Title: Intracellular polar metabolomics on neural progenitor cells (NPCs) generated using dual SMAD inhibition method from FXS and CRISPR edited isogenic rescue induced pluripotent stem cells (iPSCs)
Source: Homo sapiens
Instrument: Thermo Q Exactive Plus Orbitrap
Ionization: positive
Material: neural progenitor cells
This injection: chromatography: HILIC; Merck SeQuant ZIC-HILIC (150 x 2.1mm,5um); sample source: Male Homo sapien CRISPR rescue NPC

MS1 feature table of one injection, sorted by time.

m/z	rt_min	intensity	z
150.055	0.15	5.5e4	-
190.134	0.17	4.9e4	-
191.093	0.17	4.5e4	-
113.090	0.17	3.6e4	-
208.023	0.24	1.2e5	-
209.013	0.24	6.5e4	-
234.038	0.24	4.7e4	-
125.084	0.24	4.4e4	-
339.373	0.27	5.0e4	-
189.066	0.27	4.4e4	-
228.134	0.29	6.5e4	-
180.088	0.29	6.1e4	-
178.108	0.29	5.0e4	-
214.984	0.29	3.9e4	-
172.169	0.31	3.6e4	-
136.067	0.34	6.8e4	-
663.453	0.34	4.9e4	-
124.041	0.34	4.4e4	-
130.163	0.34	4.3e4	-
128.107	0.34	3.8e4	-
218.092	0.36	4.6e4	-
116.090	0.39	4.9e4	-
155.093	0.39	4.8e4	-
75.058	0.41	4.7e4	-
239.211	0.41	4.5e4	-
196.108	0.43	6.0e4	-
186.221	0.43	4.9e4	-
193.108	0.43	4.5e4	-
243.980	0.43	4.1e4	-
140.070	0.46	1.3e5	-
319.072	0.46	6.1e4	-
83.050	0.46	5.5e4	-
100.040	0.46	5.4e4	-
161.128	0.46	4.5e4	-
203.121	0.46	4.1e4	-
232.154	0.46	4.1e4	-
224.139	0.48	4.4e4	-
428.275	0.48	3.9e4	-
196.064	0.48	3.1e4	-
178.133	0.51	8.5e4	-
328.295	0.51	3.9e4	-
182.165	0.51	3.7e4	-
176.082	0.53	6.4e4	-
163.050	0.53	6.1e4	-
196.097	0.53	5.3e4	-
344.227	0.53	5.0e4	-
240.113	0.55	6.4e4	-
193.154	0.55	5.3e4	-
178.086	0.58	6.2e4	-
241.118	0.58	5.7e4	-
175.108	0.58	5.1e4	-
192.088	0.58	4.7e4	-
170.092	0.58	4.0e4	-
136.087	0.63	1.9e5	-
97.029	0.63	5.4e4	-
94.045	0.63	5.0e4	-
192.065	0.63	4.4e4	-
191.092	0.65	6.3e4	-
147.076	0.65	5.6e4	-
104.104	0.65	4.9e4	-
180.088	0.67	5.6e4	-
184.097	0.67	4.9e4	-
118.082	0.70	1.3e5	-
178.133	0.70	8.9e4	-
104.037	0.70	5.5e4	-
170.100	0.70	4.7e4	-
233.044	0.70	4.7e4	-
136.067	0.72	6.0e4	-
71.061	0.72	5.7e4	-
142.106	0.72	5.6e4	-
268.089	0.75	5.3e4	-
249.123	0.75	5.0e4	-
141.138	0.75	4.6e4	-
113.090	0.75	4.5e4	-
278.903	0.75	4.4e4	-
143.034	0.75	4.1e4	-
196.133	0.75	4.0e4	-
156.102	0.75	4.0e4	-
236.164	0.77	4.2e4	-
129.055	0.77	4.0e4	-
131.156	0.79	5.6e4	-
209.128	0.79	4.9e4	-
153.077	0.79	4.3e4	-
203.121	0.82	5.4e4	-
238.118	0.82	4.9e4	-
233.092	0.82	4.6e4	-
208.097	0.82	4.4e4	-
118.090	0.84	9.5e4	-
212.139	0.84	6.3e4	-
117.066	0.84	5.0e4	-
130.164	0.87	7.6e4	-
154.050	0.87	7.0e4	-
174.077	0.87	5.8e4	-
203.103	0.87	3.9e4	-
130.154	0.89	8.6e4	-
206.092	0.89	6.8e4	-
196.097	0.89	4.2e4	-
213.113	0.89	4.0e4	-
118.082	0.91	1.1e5	-
157.045	0.91	6.8e4	-
